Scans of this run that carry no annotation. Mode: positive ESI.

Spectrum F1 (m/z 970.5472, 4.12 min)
105.068:70
175.111:1000
176.114:127
191.107:50
233.172:84
251.161:158
285.149:83
349.254:84
459.255:51
493.249:173
494.260:91
535.304:509
630.322:47
686.470:77
743.403:204
744.388:54
775.481:44
777.404:61
819.444:358
820.448:161
970.543:123

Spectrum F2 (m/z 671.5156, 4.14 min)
69.035:87
89.058:49
97.027:141
99.080:106
108.050:62
118.090:51
199.133:104
283.263:947
284.267:1000
285.273:58
289.180:67
307.263:232
314.340:95
426.250:96
480.365:72
637.825:51
654.480:113
654.529:55

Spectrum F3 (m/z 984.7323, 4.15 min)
99.079:26
101.095:19
108.085:48
115.074:63
117.090:90
159.137:15
175.132:82
195.148:27
213.164:17
233.175:50
270.715:18
299.728:23
328.751:42
349.259:22
357.776:19
407.300:38
473.857:15
483.347:14
502.877:15
523.383:18
558.414:15
630.760:14
631.761:15
672.812:17
706.021:12
976.217:48
976.719:37
984.731:1000

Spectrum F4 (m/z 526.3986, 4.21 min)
95.088:67
104.107:80
105.112:108
135.116:108
155.106:260
184.074:367
221.140:61
229.144:669
239.148:60
240.101:62
242.140:77
263.237:116
337.275:1000
338.273:208
473.432:50
491.373:890
508.365:192
508.447:61
509.406:140

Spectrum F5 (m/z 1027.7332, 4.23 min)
97.101:43
170.127:25
175.132:14
198.166:15
199.135:141
200.135:136
244.159:17
283.261:14
309.283:37
310.284:31
436.328:16
519.369:14
523.392:25
536.993:49
546.358:16
695.147:17
782.939:30
1027.733:1000

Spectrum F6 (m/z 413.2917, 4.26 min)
62.982:168
101.062:85
130.057:161
301.141:243
395.362:227
413.298:1000

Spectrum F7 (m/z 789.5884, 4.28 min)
60.052:41
117.088:64
133.085:102
135.118:42
147.104:51
163.147:41
175.097:92
199.133:131
226.143:1000
283.263:87
288.252:136
291.216:63
291.262:55
307.263:42
309.278:931
310.284:52
447.288:64
458.385:59
588.342:47
603.360:52
610.282:48
789.584:517

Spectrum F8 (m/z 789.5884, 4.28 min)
89.060:37
133.085:30
199.133:51
226.146:188
262.194:61
309.279:329
310.280:37
313.299:28
335.293:28
338.316:18
397.238:17
503.881:33
616.465:23
730.468:45
736.548:20
783.898:35
784.460:17
789.585:1000

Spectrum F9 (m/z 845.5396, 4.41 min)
177.112:25
215.164:13
283.190:18
294.159:22
307.260:27
352.293:17
494.221:8
498.309:9
524.359:6
531.364:10
574.531:24
669.331:19
845.537:1000

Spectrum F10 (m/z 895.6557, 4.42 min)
67.054:27
199.133:574
200.134:123
225.147:51
273.256:27
283.262:70
288.185:34
309.278:443
310.283:259
311.282:27
353.305:24
895.654:1000

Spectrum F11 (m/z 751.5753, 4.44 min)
60.054:27
97.100:25
101.097:161
115.112:217
117.091:172
159.139:34
173.154:609
175.133:94
231.196:57
233.175:117
289.237:44
327.763:26
347.280:34
405.322:42
480.383:26
540.415:31
545.387:27
598.455:26
714.529:25
743.059:132
743.563:124
751.573:1000

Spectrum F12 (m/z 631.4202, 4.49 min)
74.078:18
139.073:30
223.059:52
224.071:36
228.127:44
281.051:37
283.056:27
301.269:33
341.014:33
355.081:42
356.067:36
357.069:51
371.100:57
372.100:72
373.098:70
373.124:41
373.652:16
374.098:126
385.179:31
389.235:17
432.085:19
449.120:29
455.367:23
469.350:38
497.380:38
533.380:20
623.436:15
631.420:1000

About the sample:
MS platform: 6560 Q-TOF LC/MS
Study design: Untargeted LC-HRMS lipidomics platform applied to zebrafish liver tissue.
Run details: run type: pooled QC
Title: Lipidomics of zebrafish liver tissues
